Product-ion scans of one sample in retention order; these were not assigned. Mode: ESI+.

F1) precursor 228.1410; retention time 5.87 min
mz,intensity
199.136,999
213.152,272
184.113,217
185.120,129
198.130,113
171.105,89
200.137,86
212.145,51
170.099,43
185.129,43
198.122,40
186.126,38
214.156,37
200.152,31
171.116,30
127.019,21
154.068,14
129.073,13
144.080,12
186.137,11

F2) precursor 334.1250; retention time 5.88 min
mz,intensity
160.077,999
145.053,401
149.023,231
291.208,226
128.049,147
117.056,99
235.076,63
189.057,60
209.128,57
127.051,52
161.077,50
128.056,45
121.032,41
146.055,35
164.113,34
133.036,33
115.055,32
129.058,29
316.207,26
252.198,26
114.090,25
256.270,24
192.177,24
156.052,21
207.064,20
136.110,20
317.225,20
161.086,18
234.188,16
83.088,15
170.152,15
171.044,15
133.029,15
148.129,15
152.113,15
204.166,15

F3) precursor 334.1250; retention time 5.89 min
mz,intensity
160.077,999
145.054,519
149.023,429
117.058,168
128.051,155
207.074,65
291.215,65
291.200,61
189.055,57
235.077,54
161.080,49
115.053,41
133.028,39
129.057,35
209.126,35
121.036,34
207.061,33
127.050,31
189.063,30
136.119,29
209.137,28
117.068,25
164.109,23
139.121,22
164.119,22
184.170,22
127.038,19
127.058,19
293.179,18
234.210,17
316.238,17
112.121,17
116.054,16
204.977,16
130.062,16
161.007,15

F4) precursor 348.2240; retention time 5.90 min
mz,intensity
302.250,999
220.171,748
330.242,268
248.165,254
266.175,241
320.260,179
303.252,141
285.243,89
162.131,87
221.180,83
203.169,55
266.186,53
221.168,47
330.261,40
249.171,37
290.218,31
202.153,30
190.122,29
272.205,29
136.075,29
208.144,24
162.123,24

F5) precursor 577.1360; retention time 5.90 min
mz,intensity
363.071,999
229.052,968
265.110,756
207.070,629
403.104,329
371.096,259
461.137,217
364.073,211
149.025,177
137.090,173
403.090,127
112.113,115
156.093,112
157.082,100
461.153,99
421.105,97
324.774,95
466.225,94
331.114,93
335.935,92
192.161,91
282.221,91
179.031,90
114.091,89
335.702,89
408.216,89
149.032,86
550.427,82
358.097,80
333.162,79
245.070,77
220.107,73
107.056,70
247.101,70
499.530,70
422.109,68

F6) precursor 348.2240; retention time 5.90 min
mz,intensity
302.248,999
220.171,702
330.242,334
248.167,289
266.176,280
303.257,136
221.175,88
203.170,66
320.262,65
162.125,48
285.239,42
331.256,42
190.123,39
202.154,38
272.204,37
231.160,36
267.180,36
285.256,34
244.117,30
289.144,29
161.125,29
202.162,28

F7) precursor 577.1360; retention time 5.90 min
mz,intensity
207.066,999
363.071,868
229.050,477
403.106,476
265.107,469
461.141,358
429.138,327
265.123,318
197.044,293
215.057,272
363.086,238
386.102,213
429.153,203
325.088,174
179.031,174
277.082,170
157.057,167
295.093,167
560.178,167
371.102,165
292.053,159
484.917,159
266.114,157
421.112,157
372.110,155
364.076,147
461.160,145
442.221,142
217.130,140
506.385,138
489.219,136
197.035,129
267.120,113
536.792,113
390.132,111
112.119,105

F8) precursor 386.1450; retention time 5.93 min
mz,intensity
304.099,999
286.087,672
260.106,468
207.065,340
149.025,252
261.114,201
305.099,148
213.073,128
287.086,84
247.063,81
304.182,55
345.181,52
193.177,48
155.031,45
345.161,36
243.147,35
284.265,27
282.254,27
303.078,26
359.271,26
293.734,25
314.160,25
227.084,25
215.060,24
299.074,24
340.254,24
304.254,23
284.257,23
124.080,22
173.101,22
304.267,22
110.063,21
322.174,21
203.082,21
213.088,21
229.047,21

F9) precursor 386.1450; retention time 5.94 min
mz,intensity
286.086,999
149.026,936
207.069,873
304.106,782
260.111,561
213.077,466
304.088,266
261.105,265
304.164,256
287.093,201
345.200,196
112.102,192
268.220,186
114.093,165
218.958,162
304.131,159
322.270,157
369.260,157
306.129,151
245.124,149
239.159,143
210.058,135
247.051,133
156.139,131
199.059,128
229.055,128
305.120,126
304.180,125
241.095,123
304.065,123
210.144,121
343.238,114
345.167,114
300.110,109
210.040,106
258.038,106

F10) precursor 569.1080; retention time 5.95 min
mz,intensity
363.071,999
421.114,662
403.102,360
215.054,213
453.118,213
207.068,202
265.106,141
422.121,95
413.124,90
364.070,86
422.108,60
421.141,57
179.028,51
305.100,49
532.240,41
206.119,38
229.047,38
539.206,37
149.016,37
454.142,36
529.287,36
552.326,36
189.053,33
472.135,31
295.072,31
355.079,31
149.025,30
404.096,29
376.212,29
113.035,28
454.119,28
241.154,27
403.069,27
266.211,26
470.315,26
179.043,26

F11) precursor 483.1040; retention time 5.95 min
mz,intensity
363.071,999
229.055,827
207.067,791
149.026,733
335.109,686
215.051,636
114.089,611
188.109,557
317.099,543
389.835,455
385.121,438
395.184,428
385.104,428
465.219,420
247.059,415
322.251,375
363.090,370
357.016,353
359.254,322
321.122,305
196.183,303
319.140,300
268.214,296
114.096,294
326.287,287
323.245,284
89.060,278
207.056,278
115.081,265
196.174,259
367.172,256
225.131,247
369.173,247
210.150,243
133.083,238
265.116,238

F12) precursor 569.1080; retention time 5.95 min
mz,intensity
363.068,999
421.113,616
265.104,278
364.077,216
453.119,213
403.098,211
215.050,195
207.069,157
403.113,138
149.023,124
470.196,88
265.116,86
215.060,84
247.057,73
422.121,67
247.072,62
139.080,58
317.064,50
552.142,46
346.070,43
345.047,41
216.061,39
355.087,36
454.125,36
395.304,36
312.200,35
519.880,34
273.098,34
179.034,33
215.071,32
150.024,32
189.026,32
400.090,32
403.151,32
305.101,30
333.280,30

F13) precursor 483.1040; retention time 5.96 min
mz,intensity
229.045,999
207.063,904
335.112,831
114.095,778
363.073,713
215.052,700
149.025,637
385.112,575
112.114,318
155.126,293
229.067,274
411.331,257
342.244,212
207.077,211
456.409,200
278.140,174
318.111,173
210.155,173
325.090,168
247.060,165
219.050,160
437.850,158
209.176,158
351.048,155
419.274,155
138.133,148
212.178,148
465.244,143
385.188,138
277.113,136
432.693,136
436.334,136
321.207,133
465.208,131
220.187,128
437.236,128

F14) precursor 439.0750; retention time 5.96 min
mz,intensity
291.085,999
193.050,517
149.024,500
251.093,248
207.067,181
247.057,101
292.092,90
233.046,70
189.056,30
329.144,28
252.092,25
150.028,23
357.185,21
114.090,20
157.053,19
252.104,18
194.050,17
265.109,16
393.257,16
393.213,15
292.112,14
247.072,13
322.192,13
320.219,13
208.073,12
309.246,12
210.163,12
99.005,12
99.044,11
294.075,11
117.068,10
416.743,10

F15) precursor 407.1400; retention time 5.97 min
mz,intensity
229.076,999
281.174,791
229.067,675
112.125,461
114.091,420
207.072,397
281.163,391
149.025,380
226.051,368
225.072,351
263.178,306
227.175,302
196.170,285
160.063,278
207.062,267
121.042,267
347.191,267
286.113,257
157.107,253
186.113,253
144.968,246
391.215,246
160.078,242
350.095,242
112.110,239
389.229,236
263.128,236
157.051,228
333.265,228
389.215,228
148.114,221
213.195,214
277.231,211
331.166,211
276.728,200
191.077,190

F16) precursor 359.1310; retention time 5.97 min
mz,intensity
186.052,999
257.169,804
318.193,425
186.059,360
187.062,193
166.121,191
214.045,164
120.115,160
278.128,156
112.112,150
84.043,148
263.189,145
318.170,124
161.138,118
278.116,111
232.071,105
197.076,95
260.158,95
277.141,93
166.128,88
121.027,87
260.217,87
261.165,86
301.147,86
158.055,82
182.054,82
342.156,82
299.182,80
110.975,78
277.188,78
267.051,76
184.129,74
316.172,74
341.184,74
233.134,70
147.060,68

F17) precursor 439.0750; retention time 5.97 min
mz,intensity
291.084,999
193.050,751
149.022,208
247.059,202
251.091,183
292.090,172
149.029,145
207.064,107
194.053,48
215.031,43
189.054,34
233.048,31
171.006,23
233.037,22
194.061,21
248.059,17
247.097,16
213.203,16
252.087,13
357.198,13
265.110,12
114.101,12
229.040,11
359.226,10
233.030,10
208.074,10

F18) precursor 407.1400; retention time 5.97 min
mz,intensity
229.069,999
149.024,281
114.090,166
209.167,123
281.165,112
213.205,110
152.041,104
161.076,104
349.191,101
281.176,93
149.033,88
182.152,87
268.211,84
276.120,83
190.025,82
100.111,81
295.110,80
207.082,78
226.051,76
213.194,75
166.124,74
207.058,72
241.074,71
367.175,71
99.043,69
174.990,69
344.193,69
275.966,68
324.244,68
389.224,67
102.063,66
389.212,64
186.113,63
230.077,63
142.101,62
225.059,62

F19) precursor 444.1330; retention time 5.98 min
mz,intensity
345.058,999
229.049,645
273.074,491
403.100,482
114.096,295
192.102,281
114.090,214
210.153,206
207.065,177
362.139,170
149.024,165
345.079,144
344.122,102
404.117,94
346.069,87
326.285,85
171.003,84
274.081,83
227.174,82
212.183,80
213.198,77
345.231,76
100.116,76
196.165,75
404.095,72
401.167,71
223.146,70
265.108,67
352.792,65
344.148,65
363.136,64
427.235,61
239.178,60
230.050,58
227.185,54
408.780,54

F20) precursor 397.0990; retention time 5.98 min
mz,intensity
149.024,999
207.066,609
277.072,194
121.067,145
212.212,134
233.097,123
212.195,116
201.059,111
215.052,107
298.151,94
114.096,80
213.207,80
157.048,79
316.152,76
112.118,72
196.101,65
103.054,64
121.033,63
215.063,56
315.169,55
166.125,53
157.014,51
196.171,51
270.117,51
210.154,51
129.058,49
265.077,47
205.077,46
117.074,46
121.103,46
277.143,46
209.062,45
215.097,45
155.131,43
353.125,43
269.161,42

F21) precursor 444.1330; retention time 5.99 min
mz,intensity
345.057,999
273.076,777
229.048,665
403.104,645
207.068,551
114.090,435
345.078,323
362.138,306
268.222,232
149.027,201
344.121,177
210.150,165
155.137,162
192.103,153
114.099,123
213.198,122
326.284,122
265.108,118
171.004,111
220.184,110
197.037,108
148.992,104
230.057,99
247.058,98
311.258,97
156.117,96
404.108,94
346.075,89
427.279,89
287.009,87
426.270,87
295.120,86
416.323,86
328.309,84
403.138,80
271.903,78

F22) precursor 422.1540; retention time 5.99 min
mz,intensity
149.024,999
207.066,676
208.071,137
170.120,67
150.025,57
150.033,47
171.047,37
341.183,31
288.163,27
107.089,27
199.100,26
170.113,23
404.344,23
405.311,22
177.076,21
222.161,21
322.171,21
249.113,21
113.068,20
190.057,20
294.097,19
340.135,19
405.279,18
365.057,17
232.212,17
405.297,17
155.134,16
266.130,16
381.192,16
148.112,16
112.115,16
210.103,16
304.192,15
340.148,15
105.039,15
201.963,15

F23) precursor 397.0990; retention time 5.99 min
mz,intensity
149.025,999
207.065,509
215.053,348
315.175,325
207.074,277
212.200,211
121.066,195
213.206,194
326.289,170
150.038,124
234.096,115
212.207,112
157.049,107
316.126,106
233.087,97
249.059,85
157.062,84
205.103,83
208.139,82
233.099,80
159.013,79
357.173,76
233.043,74
198.055,72
215.089,72
150.027,70
353.099,69
213.197,67
289.181,67
308.145,66
112.109,63
114.087,63
287.188,61
238.157,58
316.174,58
356.149,58

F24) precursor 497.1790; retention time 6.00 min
mz,intensity
207.066,999
265.108,639
149.025,471
247.098,338
189.054,228
114.092,215
277.075,96
208.070,85
189.063,62
157.050,60
497.186,57
215.095,56
335.117,56
266.120,52
229.045,51
268.209,48
268.719,47
324.759,46
266.107,46
228.161,45
296.250,42
150.027,41
432.342,40
228.153,40
210.150,38
323.237,38
248.100,37
279.230,37
268.221,37
196.168,36
491.391,36
229.059,34
303.744,33
397.301,33
341.249,32
266.209,31

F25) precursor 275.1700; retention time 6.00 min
mz,intensity
133.104,999
193.136,881
119.086,792
105.068,688
107.088,636
147.117,605
105.075,603
91.053,541
81.075,463
145.104,451
117.070,439
111.053,406
91.060,353
131.085,310
159.120,266
131.093,243
79.054,215
133.094,205
77.036,184
201.138,163
142.077,161
103.056,156
93.073,147
161.129,143
97.069,132
146.108,132
173.131,126
95.091,126
135.090,124
95.084,117
129.072,117
176.072,117
155.090,117
193.088,115
120.092,113
149.096,111

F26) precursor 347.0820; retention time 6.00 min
mz,intensity
247.058,999
101.059,233
247.071,169
265.099,130
265.155,90
99.042,88
149.025,71
204.144,68
221.133,62
244.169,44
107.091,44
98.103,42
210.094,39
315.199,38
160.070,38
220.135,38
236.162,38
315.220,38
248.063,37
304.123,36
265.196,36
94.034,34
177.089,34
229.042,34
265.954,34
269.178,34
211.110,33
330.226,33
158.100,32
204.095,32
241.146,32
266.119,32
149.033,32
329.170,32
160.056,31
197.142,31

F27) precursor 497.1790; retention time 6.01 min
mz,intensity
207.065,999
265.109,669
149.024,487
247.096,364
189.057,341
114.093,247
266.114,131
208.070,128
157.049,90
268.212,90
210.149,87
114.102,58
341.251,48
277.072,47
215.095,47
296.242,41
479.101,40
100.113,40
157.060,39
323.162,38
364.124,38
212.180,37
325.261,36
421.158,36
277.085,35
292.168,34
416.986,34
397.311,33
353.006,32
248.104,32
245.190,31
415.173,30
352.788,30
416.825,30
359.777,29
296.747,29

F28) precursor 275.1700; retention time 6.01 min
mz,intensity
193.133,999
105.070,771
91.054,549
111.056,541
131.088,479
133.102,476
147.119,325
119.083,294
119.091,218
117.069,201
145.102,159
175.090,155
131.080,151
79.054,148
95.085,146
93.069,133
107.082,122
176.074,121
120.096,118
173.131,110
141.067,106
111.065,103
148.094,100
53.044,98
77.039,97
121.099,97
159.124,94
143.083,90
109.102,85
158.105,85
107.091,81
160.131,81
258.128,79
120.085,75
275.173,75
149.097,74

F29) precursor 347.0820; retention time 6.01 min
mz,intensity
247.059,999
265.104,131
101.062,114
149.025,64
248.067,44
266.105,36
119.092,34
211.112,33
248.171,30
265.184,28
248.056,28
160.078,27
137.098,26
147.119,26
287.071,26
301.190,25
101.054,24
159.123,23
331.275,23
99.046,22
221.073,22
123.050,21
239.186,21
244.950,21
266.123,21
102.061,20
165.053,20
329.165,20
233.174,19
224.096,19
329.187,19
135.050,18
171.121,18
186.096,18
121.102,17
193.044,17

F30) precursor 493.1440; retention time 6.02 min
mz,intensity
265.107,999
269.100,481
149.025,245
229.069,218
207.065,164
266.108,81
287.090,68
270.107,58
207.075,54
171.066,53
189.055,48
345.154,42
193.050,32
287.111,26
204.979,22
113.029,19
435.130,18
229.046,17
266.123,16
208.067,16
150.027,15

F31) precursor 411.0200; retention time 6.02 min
mz,intensity
149.025,999
114.092,290
329.188,249
210.150,235
312.148,220
204.981,208
329.154,200
280.203,194
247.082,183
112.113,182
151.081,180
352.999,167
220.140,161
330.195,158
375.234,158
168.184,156
371.117,156
207.071,153
167.083,150
365.115,147
377.212,147
289.149,143
353.067,139
113.112,139
135.047,135
350.174,134
383.216,134
232.098,128
394.169,128
353.103,125
204.992,124
357.292,119
383.110,117
205.075,112
190.133,106
371.184,106

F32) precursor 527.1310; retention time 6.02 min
mz,intensity
265.107,999
281.103,756
207.066,377
149.022,323
303.089,203
266.108,99
149.032,99
282.104,83
165.021,79
469.114,78
263.050,68
287.086,59
321.094,57
223.058,52
247.061,44
215.070,36
410.254,36
345.278,35
303.198,33
128.080,30
469.100,30
321.111,28
510.331,27
407.161,26
303.068,26
490.264,25
510.268,24
434.361,24
323.246,24
447.739,24
276.183,23

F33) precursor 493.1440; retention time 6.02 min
mz,intensity
265.107,999
269.100,428
149.024,254
207.066,215
229.068,187
266.109,74
171.067,59
287.089,56
193.048,47
270.104,41
345.151,27
345.166,25
266.122,24
189.055,19
229.048,18
113.023,17
435.126,16
287.110,15

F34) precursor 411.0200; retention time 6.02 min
mz,intensity
149.023,999
114.093,787
329.188,461
204.979,344
320.238,326
329.170,320
204.992,305
353.067,298
189.058,250
143.055,249
352.989,249
207.067,230
149.035,226
155.039,210
185.103,204
210.148,204
382.185,183
208.070,180
353.056,178
208.079,177
263.027,162
112.110,159
118.075,159
283.233,156
349.160,156
245.019,155
332.206,150
206.155,147
265.231,147
293.169,147
121.028,144
167.044,144
293.113,144
159.070,135
230.058,135
246.143,135

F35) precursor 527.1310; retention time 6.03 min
mz,intensity
265.108,999
281.103,955
207.068,513
149.022,351
303.098,238
266.113,194
303.081,171
469.117,155
149.031,97
321.104,80
321.092,66
304.086,66
473.224,62
287.088,58
446.280,57
189.060,53
223.060,52
340.657,49
220.958,46
177.099,42
282.103,39
158.088,38
229.060,37
510.354,34
165.018,34
205.053,33
186.133,32
515.181,32
411.147,31
281.124,30
379.143,30
427.284,30
429.054,29
112.113,29
358.159,29
247.059,28

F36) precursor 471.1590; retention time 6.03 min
mz,intensity
281.100,999
299.109,594
367.136,523
385.147,425
195.063,308
213.074,243
282.102,89
386.154,63
368.141,60
300.115,42
171.068,22
196.070,15
149.024,14

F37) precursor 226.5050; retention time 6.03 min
mz,intensity
211.137,999
210.127,613
185.120,478
212.146,311
95.085,288
153.068,284
81.072,257
95.092,232
93.071,226
212.137,223
199.136,213
199.147,208
101.028,206
170.099,204
128.066,199
79.057,191
196.114,190
184.113,189
55.022,183
79.053,178
152.061,173
154.071,154
185.133,151
91.054,150
85.070,140
153.060,130
210.140,126
145.097,124
107.087,123
69.071,119
130.026,112
131.084,110
55.056,108
105.074,108
122.111,108
163.153,108

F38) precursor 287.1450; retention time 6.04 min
mz,intensity
272.153,999
229.098,343
190.076,324
273.159,150
175.057,127
257.131,88
205.101,70
287.149,44
258.136,40
230.102,39
97.089,36
161.000,33
226.083,33
159.129,33
176.053,26
205.060,25
191.078,24
205.108,24
175.072,23
176.067,23
145.056,22
176.075,21
171.059,20
255.153,20
243.101,20
111.111,19
214.105,18
135.088,17
129.080,17
188.123,17
119.093,16
202.131,16
120.094,16
201.101,15
206.087,15
145.047,15

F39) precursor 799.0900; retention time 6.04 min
mz,intensity
445.022,999
503.068,509
386.976,244
444.020,234
207.064,174
383.030,129
385.981,104
446.019,100
385.966,97
427.015,96
446.034,93
386.993,91
383.013,57
504.069,55
427.036,50
642.867,42
505.075,41
504.090,39
419.065,39
781.315,38
485.049,35
502.052,32
207.077,30
126.127,30
701.382,30
387.977,29
651.067,28
149.022,28
674.455,27
431.018,27
502.070,27
498.529,25
214.120,24
303.240,24
384.023,24
404.984,24

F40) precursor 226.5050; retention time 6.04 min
mz,intensity
211.135,999
210.129,885
212.141,500
171.104,483
93.070,439
107.086,405
83.085,391
105.071,381
185.125,326
199.138,291
81.070,268
121.103,254
95.089,211
93.075,198
196.121,194
183.102,187
97.065,185
184.106,172
79.058,164
160.040,137
55.056,135
138.127,135
170.094,133
210.141,129
122.103,128
96.094,122
80.060,117
97.104,115
128.054,115
67.054,110
100.076,107
163.147,102
157.091,100
186.095,100
160.048,98
198.123,96

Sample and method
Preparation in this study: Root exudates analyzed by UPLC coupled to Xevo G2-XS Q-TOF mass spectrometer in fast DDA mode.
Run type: pooled QC
Study: CoverCrop RootExudates LCMS/MS DDA
Accession: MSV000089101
